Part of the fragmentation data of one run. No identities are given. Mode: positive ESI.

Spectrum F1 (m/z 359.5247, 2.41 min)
(102.0922,16) / (115.0802,23) / (120.0792,100) / (121.0832,19) / (150.9767,17) / (157.0508,15) / (157.1091,28) / (172.0719,16) / (175.1149,34) / (185.0989,19) / (190.0973,16) / (195.1140,20) / (207.1112,24) / (210.1250,50) / (236.1446,20) / (245.1269,19) / (246.1337,27) / (270.9851,25) / (272.1627,26) / (294.9186,18) / (330.1688,19) / (332.1692,29)

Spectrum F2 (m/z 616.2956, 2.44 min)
(132.9895,27) / (208.9695,24) / (241.0936,19) / (245.9336,20) / (246.9214,20) / (246.9837,31) / (274.9300,19) / (289.9064,20) / (289.9439,22) / (351.9691,20) / (363.0047,37) / (373.9681,28) / (393.9751,23) / (433.9857,20) / (508.8385,20) / (540.0064,100) / (547.0730,22) / (547.9448,21) / (558.9656,26) / (565.3815,20) / (579.0234,20) / (591.9030,27)

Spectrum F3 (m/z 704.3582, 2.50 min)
(121.0310,6) / (138.0559,13) / (170.1388,9) / (196.8412,6) / (204.0882,7) / (254.1500,7) / (274.0953,7) / (366.1699,5) / (374.9590,6) / (386.9657,13) / (396.1416,9) / (412.9669,6) / (464.9153,6) / (554.2916,6) / (580.2604,5) / (614.9141,6) / (627.0134,6) / (634.8671,5) / (644.0092,100) / (644.3270,8) / (645.0216,16) / (645.2687,5)

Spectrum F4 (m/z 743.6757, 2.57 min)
(214.1211,7) / (240.1376,7) / (265.0809,5) / (268.1228,6) / (315.1694,5) / (337.1463,15) / (497.2097,11) / (504.7636,16) / (594.2148,6) / (612.2446,6) / (680.3567,7) / (680.8632,6) / (688.9821,5) / (694.3486,5) / (720.2936,5) / (732.0001,8) / (735.8585,7) / (737.6711,8) / (738.6591,11) / (739.0134,8) / (740.2824,8) / (743.6737,100)

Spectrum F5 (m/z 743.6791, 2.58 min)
(211.1437,40) / (240.1356,100) / (254.0843,38) / (337.1582,43) / (379.8553,36) / (497.1924,45) / (547.8421,36) / (578.8145,37) / (597.3062,40) / (619.8826,38) / (621.8309,40) / (622.8836,43) / (637.8184,45) / (642.2064,55) / (644.0181,51) / (645.3340,57) / (660.6606,62) / (680.3466,97) / (680.8577,63) / (723.3027,43) / (737.6769,73) / (738.0005,72)

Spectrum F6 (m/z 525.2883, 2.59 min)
(316.1552,4) / (339.9673,5) / (353.9921,5) / (376.8825,11) / (385.9701,7) / (386.9786,9) / (420.9001,6) / (422.8707,7) / (467.9577,6) / (505.7375,11) / (525.2876,100)

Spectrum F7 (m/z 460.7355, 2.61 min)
(120.0788,14) / (157.1085,12) / (165.1048,10) / (166.0827,12) / (177.0534,13) / (228.8765,8) / (240.1295,9) / (250.0573,11) / (253.1125,8) / (263.1401,100) / (263.3043,8) / (320.6610,8) / (364.2025,15) / (369.1991,9) / (372.8674,8) / (374.9200,10) / (377.6586,11) / (387.4390,9) / (396.2338,9) / (407.1998,8) / (423.2307,10) / (459.1099,11)

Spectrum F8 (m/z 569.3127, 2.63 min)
(158.9652,9) / (205.0740,6) / (220.9402,6) / (286.8733,6) / (288.9141,11) / (314.6823,15) / (344.8219,7) / (368.9667,7) / (434.9044,12) / (441.1051,7) / (451.9754,8) / (452.9784,5) / (493.2479,9) / (497.4986,6) / (510.9706,6) / (512.8031,5) / (545.4446,11) / (549.3336,10) / (550.3348,9) / (561.7610,11) / (566.2787,5) / (569.3146,100)

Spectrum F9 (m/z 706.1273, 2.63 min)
(121.0280,7) / (201.1201,7) / (232.9781,7) / (244.0474,9) / (251.0489,6) / (318.0065,9) / (392.2152,8) / (406.0749,8) / (406.2256,9) / (449.9572,7) / (455.7533,16) / (564.8573,6) / (572.2554,7) / (584.8246,8) / (621.2775,7) / (625.9315,9) / (626.8915,8) / (644.0060,100) / (645.0051,31) / (662.5782,7) / (667.8785,11) / (704.4165,11)

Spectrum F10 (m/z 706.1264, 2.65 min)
(143.0345,6) / (215.1393,10) / (232.9827,6) / (434.9456,6) / (465.2186,9) / (499.8392,6) / (534.0637,5) / (536.7280,9) / (548.7982,7) / (579.3527,7) / (588.9280,10) / (601.4454,5) / (612.3206,8) / (623.0418,10) / (643.9329,7) / (644.0112,100) / (645.0097,12) / (646.0020,6) / (649.1787,7) / (656.8652,8) / (703.0255,5) / (703.8885,11)

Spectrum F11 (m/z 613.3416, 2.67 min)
(209.1075,4) / (232.9792,6) / (279.1293,6) / (336.9466,5) / (355.0607,5) / (367.0885,5) / (409.2761,5) / (419.1041,7) / (421.1443,9) / (424.2007,6) / (440.9209,5) / (471.0766,6) / (498.6809,5) / (519.8298,6) / (550.8308,5) / (573.1860,4) / (605.3900,11) / (613.3420,100)

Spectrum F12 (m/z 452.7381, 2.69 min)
(149.0596,9) / (152.0685,9) / (185.0919,9) / (210.1483,10) / (235.0009,12) / (236.1665,14) / (252.1394,10) / (263.1405,100) / (264.1400,11) / (266.0823,13) / (274.1603,10) / (299.1718,11) / (307.6676,12) / (312.6666,11) / (313.1522,12) / (356.2000,11) / (368.8544,12) / (370.6981,17) / (386.9358,12) / (435.3362,26) / (451.2172,10) / (452.7391,12)

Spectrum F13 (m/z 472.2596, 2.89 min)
(85.0295,9) / (144.0726,12) / (166.0869,9) / (191.0075,11) / (224.9203,14) / (239.1177,10) / (269.1051,15) / (294.2054,11) / (297.1611,19) / (301.2169,6) / (305.0543,7) / (332.9090,7) / (369.1524,9) / (410.9744,11) / (412.9804,7) / (432.8848,9) / (435.1766,10) / (437.2658,8) / (464.8253,13) / (469.2388,14) / (470.2035,8) / (472.2592,100)

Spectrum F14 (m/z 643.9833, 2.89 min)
(214.9258,80) / (227.1536,47) / (303.1490,37) / (319.2329,32) / (337.2475,100) / (390.0362,36) / (392.9194,44) / (412.2845,95) / (430.3079,45) / (448.3005,33) / (466.0144,51) / (466.3222,32) / (472.1155,52) / (476.8411,48) / (487.4538,37) / (491.7954,53) / (504.8237,31) / (515.8658,59) / (519.0981,48) / (586.8089,35) / (616.2584,35) / (641.0024,39)

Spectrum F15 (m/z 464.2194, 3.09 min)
(134.0687,7) / (134.0945,4) / (203.0690,5) / (221.0934,5) / (230.9063,5) / (237.0987,5) / (238.1088,4) / (239.1475,5) / (251.1215,6) / (254.1446,5) / (256.9190,6) / (269.2072,5) / (288.1585,15) / (289.1660,10) / (289.2136,4) / (297.1258,30) / (395.9986,6) / (405.9253,6) / (416.9115,5) / (449.2241,5) / (461.0133,5) / (464.2151,100)

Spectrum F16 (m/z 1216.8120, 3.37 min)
(86.0956,100) / (136.0758,38) / (189.1256,31) / (284.1213,40) / (684.6240,48) / (684.8654,47) / (685.1150,33) / (712.8876,37) / (713.1287,35) / (730.8864,36) / (731.1557,31) / (875.4499,31) / (913.1491,30) / (950.5005,30) / (1075.2825,30) / (1174.9155,30) / (1190.2201,38) / (1208.7802,32) / (1211.3848,34) / (1212.3551,43) / (1212.9137,31) / (1213.6035,31)

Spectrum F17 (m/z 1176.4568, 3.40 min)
(86.0951,100) / (104.0558,30) / (120.0796,40) / (129.1025,36) / (136.0767,32) / (189.1219,37) / (191.1192,36) / (200.1033,34) / (632.0842,30) / (656.8225,30) / (684.6114,37) / (685.1105,48) / (1116.7278,40) / (1151.8745,41) / (1164.9048,37) / (1165.2140,32) / (1168.1112,32) / (1172.3616,42) / (1173.0884,34) / (1173.4995,31) / (1173.5897,33) / (1174.0397,40)

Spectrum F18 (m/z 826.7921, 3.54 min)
(102.0553,68) / (120.0801,93) / (129.1036,100) / (130.0671,32) / (153.1031,27) / (159.0946,49) / (209.0902,29) / (213.1072,30) / (226.1227,31) / (243.1385,53) / (245.0765,44) / (762.8981,27) / (769.4294,32) / (773.5389,34) / (775.7399,32) / (797.3540,30) / (814.4872,30) / (819.4085,29) / (820.6581,31) / (821.7730,37) / (823.0648,37) / (824.1807,36)

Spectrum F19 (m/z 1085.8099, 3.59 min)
(120.0806,59) / (136.0759,22) / (138.0519,58) / (204.0874,47) / (288.1548,100) / (366.1433,28) / (970.2302,25) / (972.4528,21) / (991.9683,24) / (1032.4740,21) / (1047.5901,21) / (1049.7236,22) / (1054.1313,29) / (1061.9604,28) / (1062.4919,22) / (1069.1298,21) / (1079.1010,22) / (1080.2977,31) / (1083.7069,38)

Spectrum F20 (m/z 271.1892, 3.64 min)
(124.1164,3) / (144.9301,3) / (149.9433,2) / (175.1170,2) / (192.0335,3) / (206.9302,2) / (228.9075,3) / (228.9875,3) / (229.2008,8) / (256.2651,8) / (271.1895,100)

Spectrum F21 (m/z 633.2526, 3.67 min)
(161.0800,6) / (211.0880,6) / (241.0845,7) / (253.1380,10) / (254.1427,8) / (283.1064,6) / (298.1282,6) / (299.1387,59) / (300.1000,9) / (300.1403,11) / (301.1274,9) / (327.1450,15) / (369.1392,7) / (427.1462,13) / (429.1677,13) / (430.1766,7) / (431.1667,6) / (494.1844,6) / (512.3563,9) / (590.9068,6) / (617.1064,7) / (633.2530,100)

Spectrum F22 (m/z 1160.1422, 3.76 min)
(86.0980,24) / (120.0848,26) / (136.0761,24) / (147.0773,45) / (248.1221,30) / (288.1546,24) / (416.2162,100) / (654.8628,22) / (702.3504,31) / (811.7258,21) / (884.7613,21) / (944.4870,22) / (1001.4700,20) / (1111.7145,20) / (1136.1411,23) / (1144.2523,22) / (1154.0388,23) / (1155.1736,22) / (1155.7048,25) / (1157.7432,22) / (1157.8014,22) / (1158.4666,24)

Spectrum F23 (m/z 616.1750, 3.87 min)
(149.0609,4) / (157.1009,4) / (185.9496,5) / (187.9531,4) / (283.1329,4) / (349.9685,4) / (406.2256,4) / (419.8653,5) / (447.2476,5) / (482.7519,5) / (498.1485,12) / (499.1837,4) / (510.7178,4) / (557.1697,4) / (558.0090,5) / (558.0580,4) / (558.1744,9) / (569.6431,5) / (574.8733,4) / (594.0110,4) / (614.1818,7) / (616.1724,100)

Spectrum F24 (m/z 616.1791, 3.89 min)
(170.9135,1) / (252.9291,1) / (269.9343,1) / (279.9265,1) / (289.9510,2) / (317.2235,1) / (325.0402,1) / (376.7953,1) / (405.3037,1) / (496.1579,1) / (498.1388,4) / (500.1540,1) / (538.9950,1) / (539.9985,1) / (557.1633,17) / (558.1645,4) / (573.2971,2) / (590.1403,1) / (591.3203,1) / (603.1406,1) / (614.1867,11) / (616.1773,100)

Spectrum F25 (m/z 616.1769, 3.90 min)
(200.8800,1) / (264.9552,1) / (354.9286,1) / (483.1317,1) / (491.0769,1) / (497.1489,1) / (498.1461,9) / (499.1575,3) / (500.1529,1) / (505.3089,1) / (506.3400,1) / (517.0139,1) / (555.1639,3) / (556.1775,1) / (557.1623,18) / (558.1592,8) / (558.2400,1) / (559.1627,3) / (601.1703,1) / (612.6808,1) / (614.1782,6) / (616.1770,100)

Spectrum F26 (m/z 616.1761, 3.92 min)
(299.1405,1) / (368.8618,1) / (396.3351,1) / (413.9764,1) / (496.1592,1) / (498.1505,6) / (498.5790,1) / (499.1536,1) / (533.9605,1) / (543.1462,1) / (544.4440,1) / (546.9160,1) / (555.1550,1) / (557.1652,11) / (558.1750,5) / (602.7885,1) / (614.1818,7) / (616.1777,100)

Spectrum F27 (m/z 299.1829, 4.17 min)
(127.9768,6) / (162.9073,7) / (198.9702,10) / (215.8931,11) / (217.8867,8) / (251.9083,7) / (253.1791,8) / (256.9144,8) / (257.9152,6) / (281.0783,6) / (287.1538,10) / (299.1850,100)

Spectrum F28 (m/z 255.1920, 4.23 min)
(188.0298,9) / (192.8682,10) / (198.9863,5) / (202.8641,6) / (207.9740,10) / (214.9811,7) / (215.8910,23) / (217.8449,10) / (233.8999,12) / (251.9082,13) / (255.1913,100)

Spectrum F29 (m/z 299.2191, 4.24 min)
(83.0886,11) / (109.1017,8) / (117.9585,5) / (152.9211,7) / (159.9690,6) / (184.0777,7) / (210.8874,6) / (211.0313,6) / (213.8908,6) / (221.0123,4) / (224.9436,6) / (245.2211,5) / (257.2174,6) / (282.2715,14) / (290.7534,4) / (299.2206,100)

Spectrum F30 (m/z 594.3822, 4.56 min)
(125.0127,10) / (184.0336,10) / (184.0743,100) / (185.0791,7) / (245.2243,8) / (250.9054,9) / (253.1422,9) / (301.1586,15) / (304.1743,9) / (337.2501,7) / (338.2621,9) / (391.7413,9) / (410.2825,11) / (483.2314,7) / (503.3831,9) / (549.7614,7) / (555.2518,12) / (555.6880,12) / (556.3932,6) / (577.9420,7) / (591.3032,6) / (594.3762,58)

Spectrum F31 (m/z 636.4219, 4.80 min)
(184.0733,100) / (283.2186,6) / (291.0163,9) / (321.2537,5) / (322.2613,4) / (332.7034,8) / (343.0148,7) / (361.2758,5) / (382.2569,5) / (399.7470,9) / (411.1441,10) / (454.0956,4) / (458.3838,7) / (461.3267,7) / (470.3011,6) / (491.7083,5) / (551.1188,6) / (566.6474,6) / (579.4767,4) / (589.1008,5) / (633.4020,5) / (633.4424,7)

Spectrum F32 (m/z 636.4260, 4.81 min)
(184.0726,100) / (185.0759,8) / (191.1837,5) / (197.8667,4) / (303.1951,5) / (306.8899,4) / (313.1123,3) / (317.0649,5) / (426.9747,5) / (427.1467,4) / (496.3398,5) / (497.3104,5) / (504.3410,6) / (531.6966,5) / (537.0205,6) / (551.3149,5) / (573.1663,5) / (582.7491,4) / (587.0231,4) / (592.0087,6) / (633.4283,4) / (636.4238,53)

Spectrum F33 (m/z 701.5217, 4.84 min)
(165.0216,7) / (184.0738,100) / (185.0778,6) / (345.1111,7) / (352.1215,7) / (376.0443,5) / (423.2185,6) / (427.5245,8) / (435.0002,5) / (445.3261,6) / (480.8575,7) / (538.1984,5) / (549.1607,5) / (594.0433,6) / (610.7722,9) / (639.5809,5) / (644.0062,7) / (656.7407,6) / (657.0693,5) / (658.2641,10) / (698.4410,10) / (701.5273,15)

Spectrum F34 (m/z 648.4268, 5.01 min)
(83.0217,8) / (133.9697,7) / (166.0598,7) / (184.0732,100) / (285.8218,11) / (301.1299,8) / (355.2575,7) / (429.7894,7) / (465.2314,15) / (491.0722,6) / (495.2162,6) / (530.0877,9) / (564.5770,8) / (566.5620,6) / (570.3028,7) / (600.7170,7) / (606.1924,7) / (611.6077,16) / (623.7322,8) / (630.3900,7) / (645.3386,10) / (648.4277,16)

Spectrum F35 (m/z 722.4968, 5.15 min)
(81.0694,7) / (184.0772,100) / (194.8429,9) / (389.9038,7) / (391.3655,6) / (393.0891,8) / (398.0079,8) / (413.9254,7) / (525.6381,6) / (534.1736,6) / (552.4448,7) / (612.8057,6) / (623.4459,8) / (657.9683,8) / (666.4435,8) / (676.2371,6) / (678.3563,6) / (681.6650,7) / (682.6876,7) / (687.2074,5) / (720.5206,7) / (720.9822,6)

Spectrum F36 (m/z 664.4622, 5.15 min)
(184.0735,100) / (189.1613,8) / (204.0814,8) / (233.1765,6) / (332.7953,9) / (368.1848,7) / (373.2135,9) / (454.7097,6) / (460.6755,7) / (475.9850,8) / (476.2660,6) / (558.1998,10) / (568.4235,7) / (571.4284,6) / (575.9686,6) / (644.4569,7) / (658.1332,7) / (661.4432,10) / (662.3703,7) / (662.4587,20) / (662.4910,13) / (664.4578,21)

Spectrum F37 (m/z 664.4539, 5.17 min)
(184.0730,100) / (185.0843,8) / (186.0773,5) / (188.1048,4) / (247.8965,4) / (330.0248,4) / (339.1680,4) / (357.2498,4) / (383.1544,4) / (420.2263,4) / (439.7332,4) / (471.3904,5) / (494.8875,4) / (524.2819,3) / (524.3809,3) / (593.2039,3) / (605.2064,4) / (626.1934,3) / (643.5864,5) / (662.4252,4) / (662.4776,4) / (664.4547,47)

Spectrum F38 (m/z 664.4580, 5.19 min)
(99.1131,4) / (121.0127,4) / (123.0406,4) / (158.9864,4) / (183.0317,4) / (184.0734,100) / (185.0823,4) / (208.9166,5) / (260.0699,4) / (337.1681,8) / (355.2782,3) / (362.0479,3) / (380.1859,8) / (381.3055,4) / (385.2927,3) / (622.1110,4) / (624.1523,5) / (631.6014,5) / (644.5958,4) / (648.2256,4) / (662.4214,4) / (664.4620,30)

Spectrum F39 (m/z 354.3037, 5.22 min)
(75.0252,6) / (77.0055,15) / (99.0685,6) / (115.9635,7) / (116.0694,7) / (141.1094,6) / (145.1049,6) / (181.1952,7) / (192.0009,11) / (197.0668,7) / (211.1721,9) / (214.1455,6) / (215.1832,7) / (217.1231,8) / (295.2849,16) / (308.9089,7) / (312.2711,8) / (313.2962,17) / (314.3051,11) / (331.3049,100) / (332.3034,8) / (333.3108,7)

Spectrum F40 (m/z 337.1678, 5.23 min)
(131.0897,13) / (144.8733,13) / (153.9317,11) / (154.9628,11) / (162.9689,10) / (167.0384,13) / (170.9744,19) / (177.0218,11) / (179.0383,11) / (185.0081,18) / (189.0047,18) / (199.0233,14) / (203.0336,11) / (225.0432,40) / (227.0536,28) / (239.0629,19) / (244.9518,14) / (255.0700,14) / (271.0276,12) / (335.1510,28) / (335.2154,11) / (337.1707,100)

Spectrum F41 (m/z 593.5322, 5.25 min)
(157.9834,8) / (177.1340,14) / (184.0731,12) / (215.0165,9) / (225.0740,8) / (279.2286,11) / (296.1596,9) / (373.1860,9) / (393.2210,9) / (434.3231,9) / (437.2231,9) / (475.3987,9) / (550.1420,8) / (551.2919,10) / (560.5013,8) / (575.5197,46) / (576.5275,11) / (577.4797,9) / (590.8870,10) / (591.3973,9) / (591.4376,13) / (593.5319,100)

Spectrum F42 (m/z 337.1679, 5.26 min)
(140.9841,14) / (156.0008,8) / (163.0889,8) / (179.0465,8) / (182.9942,14) / (184.9859,15) / (185.0071,13) / (187.0108,8) / (197.0097,17) / (198.9664,8) / (199.0229,15) / (203.0172,13) / (207.0726,9) / (225.0448,20) / (226.0497,13) / (239.0576,19) / (239.0901,10) / (257.0641,8) / (333.1444,11) / (335.1516,9) / (335.2957,11) / (337.1723,100)

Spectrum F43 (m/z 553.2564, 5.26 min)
(158.9921,6) / (176.0401,8) / (193.1580,7) / (207.1700,8) / (329.1850,5) / (330.1007,7) / (337.2222,7) / (341.9826,6) / (347.2665,7) / (378.7519,8) / (380.2957,6) / (383.2767,7) / (391.2314,5) / (418.1554,6) / (458.2434,9) / (469.1915,7) / (481.7891,6) / (515.3735,6) / (550.6368,6) / (551.3228,6) / (551.6296,8) / (553.2580,100)

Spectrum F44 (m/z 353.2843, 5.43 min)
(109.1014,19) / (111.1200,18) / (127.0941,29) / (131.0854,17) / (135.1168,20) / (140.0004,17) / (155.1069,19) / (173.0205,23) / (185.0142,19) / (189.0115,17) / (191.0155,21) / (199.0345,34) / (225.0508,21) / (231.2122,17) / (313.1611,27) / (313.2888,35) / (314.2997,24) / (331.3043,100) / (332.2985,18) / (349.2041,35) / (350.1834,17) / (351.2217,43)

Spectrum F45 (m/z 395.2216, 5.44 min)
(173.0128,24) / (175.0084,16) / (181.0499,16) / (183.0489,18) / (185.0105,22) / (187.0262,21) / (195.0677,21) / (229.0727,11) / (243.0753,11) / (313.1709,65) / (315.1690,25) / (331.1789,91) / (332.1882,20) / (333.1710,26) / (349.1859,100) / (350.2023,19) / (351.1877,36) / (354.2878,17) / (367.2053,42) / (368.2089,13) / (372.1992,42) / (374.1906,14)

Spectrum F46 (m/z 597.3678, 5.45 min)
(165.0017,11) / (179.0326,13) / (187.0240,12) / (189.0048,13) / (208.9936,10) / (231.0351,9) / (255.0468,10) / (279.2099,10) / (373.1891,43) / (375.1851,11) / (388.1997,11) / (389.1789,15) / (391.1996,100) / (392.1990,22) / (393.1978,42) / (402.8870,11) / (427.3525,10) / (516.3268,11) / (571.1461,11) / (579.3655,16) / (595.4240,16) / (597.3698,26)

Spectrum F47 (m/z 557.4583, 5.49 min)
(105.0697,10) / (109.0974,9) / (122.0994,9) / (191.1760,17) / (207.1762,9) / (243.1797,10) / (276.0837,9) / (295.0244,9) / (337.1688,12) / (339.1698,9) / (359.3270,9) / (373.1101,8) / (391.2807,10) / (392.2051,9) / (415.3101,11) / (415.3561,9) / (417.3357,9) / (474.2477,15) / (485.4476,12) / (539.4440,24) / (555.3882,9) / (557.4647,100)

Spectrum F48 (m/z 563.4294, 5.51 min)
(160.9523,6) / (164.8819,6) / (209.0805,5) / (272.9335,7) / (280.9426,7) / (282.2802,8) / (283.1890,15) / (287.2753,6) / (310.3121,27) / (311.3152,5) / (339.2517,100) / (340.2655,14) / (480.0125,6) / (527.3165,7) / (531.4437,5) / (537.3400,5) / (560.4017,8) / (561.3342,6) / (561.4174,26) / (561.4600,6) / (561.5159,6) / (563.4367,97)

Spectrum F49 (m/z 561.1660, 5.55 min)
(83.0864,17) / (123.1146,17) / (161.9668,13) / (202.0351,12) / (247.1626,17) / (269.9214,12) / (279.2269,13) / (282.2827,13) / (283.1876,49) / (307.1281,17) / (320.9754,21) / (327.3525,15) / (339.2480,100) / (343.9417,13) / (376.3243,13) / (422.6899,16) / (483.2814,16) / (487.4175,21) / (493.3290,15) / (519.4407,13) / (531.1371,15) / (558.4642,28)

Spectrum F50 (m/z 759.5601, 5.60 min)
(86.0969,2) / (124.9973,3) / (132.1715,1) / (133.0874,1) / (184.0730,100) / (185.0784,2) / (331.1879,1) / (357.1543,1) / (425.8736,1) / (589.0179,1) / (589.4406,1) / (591.4642,1) / (592.7092,1) / (620.9055,1) / (741.2959,1) / (745.6429,2)

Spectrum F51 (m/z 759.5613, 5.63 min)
(125.0021,2) / (157.9915,1) / (184.0735,100) / (185.0745,8) / (186.0869,1) / (198.1292,1) / (265.1486,1) / (437.3620,1) / (438.8306,1) / (573.6104,2) / (583.1579,1) / (597.4376,1) / (599.3734,1) / (650.9916,1) / (658.5014,2) / (739.4798,1) / (756.5792,1) / (757.3762,2)

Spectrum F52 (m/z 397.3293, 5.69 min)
(86.0979,16) / (100.0695,13) / (108.0538,9) / (132.0972,10) / (133.1127,8) / (135.1167,11) / (156.0438,12) / (235.0293,8) / (269.1466,20) / (273.1324,9) / (276.0852,8) / (299.1555,16) / (336.8531,9) / (351.8495,8) / (352.3625,10) / (359.2928,8) / (375.8203,9) / (377.2779,16) / (378.2431,9) / (381.0017,13) / (395.2611,14) / (397.3312,100)

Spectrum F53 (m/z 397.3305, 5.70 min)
(106.1048,13) / (132.1000,9) / (172.1041,9) / (184.8958,9) / (199.0820,12) / (231.9855,11) / (284.8141,8) / (322.3105,9) / (329.8060,9) / (331.1819,13) / (340.3244,7) / (351.3453,13) / (354.1417,9) / (378.2896,7) / (379.3135,15) / (381.2805,11) / (391.8464,8) / (395.1647,8) / (397.3310,100)

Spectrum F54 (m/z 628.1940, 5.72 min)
(147.0592,9) / (207.0278,9) / (223.0664,69) / (224.0717,10) / (226.0390,14) / (266.9972,22) / (279.3036,8) / (281.0504,19) / (297.0818,25) / (298.0973,19) / (355.0667,100) / (356.0696,31) / (357.0659,19) / (371.1042,91) / (372.1084,30) / (375.1274,12) / (375.1922,9) / (391.2080,15) / (429.0871,12) / (441.7685,9) / (445.1161,19) / (446.1304,18)

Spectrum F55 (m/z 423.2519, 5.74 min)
(158.9937,26) / (169.0259,21) / (170.9912,23) / (173.0142,29) / (177.0036,21) / (184.9878,16) / (189.0056,36) / (243.0909,14) / (255.0779,19) / (259.0921,24) / (341.1974,70) / (342.1955,23) / (344.1977,15) / (359.2136,100) / (360.2102,28) / (361.2103,83) / (362.2114,15) / (377.2159,79) / (379.2174,25) / (395.2310,49) / (397.2262,20) / (400.2391,14)

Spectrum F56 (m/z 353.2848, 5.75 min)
(101.0395,3) / (113.0789,4) / (115.0578,2) / (117.0798,6) / (125.0200,5) / (131.0867,4) / (183.9615,5) / (189.1099,3) / (194.0794,3) / (223.0925,5) / (269.0502,3) / (291.1421,3) / (305.0941,6) / (312.1428,4) / (312.3220,3) / (313.2941,8) / (331.3016,37) / (332.3033,5) / (351.1206,3) / (351.2523,3) / (353.2837,100)

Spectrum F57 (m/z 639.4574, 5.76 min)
(296.8098,2) / (307.2649,3) / (323.2016,3) / (329.2486,2) / (353.2831,7) / (359.2178,13) / (360.2176,3) / (361.2339,18) / (361.7343,2) / (362.2378,11) / (363.2450,2) / (391.3083,2) / (605.2280,4) / (621.4554,4) / (622.4522,3) / (623.4590,2) / (624.4139,2) / (636.4149,2) / (636.4775,4) / (637.1589,4) / (637.4422,8) / (639.4588,100)

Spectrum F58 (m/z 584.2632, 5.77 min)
(211.0852,1) / (213.1027,1) / (225.1025,2) / (226.1082,1) / (227.1194,3) / (239.1170,1) / (240.1255,1) / (269.1009,2) / (271.1443,3) / (285.1229,2) / (286.1318,30) / (287.1361,6) / (297.1226,4) / (298.1305,1) / (299.1394,100) / (300.1425,20) / (301.1461,2) / (511.2358,1) / (582.2451,3) / (584.2628,39)

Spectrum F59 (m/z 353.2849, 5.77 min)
(75.0245,43) / (79.0200,24) / (99.0426,31) / (113.0745,29) / (115.0592,31) / (117.0743,100) / (140.1002,36) / (145.1046,25) / (153.0468,29) / (175.0170,27) / (190.9105,39) / (274.0748,31) / (294.1728,26) / (302.6739,29) / (305.2178,32) / (313.2940,73) / (314.2966,40) / (331.3051,33) / (332.3252,31) / (336.1635,25) / (340.2002,27) / (351.1774,36)

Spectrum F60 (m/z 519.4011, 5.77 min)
(159.0600,3) / (209.1455,3) / (218.9448,4) / (237.1451,4) / (239.1624,100) / (240.1650,19) / (240.9225,3) / (241.1608,4) / (247.1670,4) / (257.1798,3) / (275.1990,7) / (282.9174,3) / (293.2065,5) / (303.2299,19) / (314.9851,3) / (467.3901,5) / (470.1279,3) / (477.3742,3) / (505.4312,4) / (517.3035,4) / (517.3853,14) / (519.4031,94)

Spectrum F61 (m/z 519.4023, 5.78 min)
(95.0847,7) / (163.9020,7) / (190.9010,7) / (219.0560,7) / (221.1512,6) / (239.1632,82) / (245.2057,8) / (303.2372,20) / (304.2336,8) / (356.8466,7) / (377.2628,16) / (391.3549,7) / (395.0450,7) / (403.3221,11) / (407.3204,8) / (441.1278,9) / (454.1337,7) / (498.4146,7) / (501.4474,7) / (503.4233,7) / (517.3870,15) / (519.4020,100)

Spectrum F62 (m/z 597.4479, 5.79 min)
(97.1019,11) / (139.1073,19) / (185.1205,18) / (245.2279,15) / (263.2363,17) / (275.2765,12) / (279.2335,22) / (297.2321,12) / (301.3060,13) / (391.3541,27) / (398.3070,14) / (405.3696,20) / (435.3437,17) / (559.4725,41) / (560.4739,32) / (577.4872,54) / (578.4722,17) / (579.4900,22) / (594.4774,23) / (595.3881,15) / (595.4347,33) / (597.4479,100)

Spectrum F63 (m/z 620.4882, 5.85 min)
(115.8706,6) / (186.9564,6) / (221.0771,6) / (267.9378,10) / (289.9684,6) / (290.9236,16) / (298.8576,6) / (321.2374,7) / (323.9589,7) / (329.9540,8) / (337.2342,18) / (339.2479,33) / (340.2636,9) / (393.9771,8) / (433.9882,6) / (455.9812,6) / (475.9918,10) / (477.9903,12) / (540.0071,10) / (558.0201,11) / (617.4756,100) / (618.4731,37)

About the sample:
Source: Homo sapiens
MS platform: maXis
Preparation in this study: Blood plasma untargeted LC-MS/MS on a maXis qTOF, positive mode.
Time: 480 min after dosing
Clinical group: after antibiotics
Material: blood plasma
Treatment: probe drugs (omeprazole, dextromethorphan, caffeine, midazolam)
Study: INN - Drug Metabolism Blood
MassIVE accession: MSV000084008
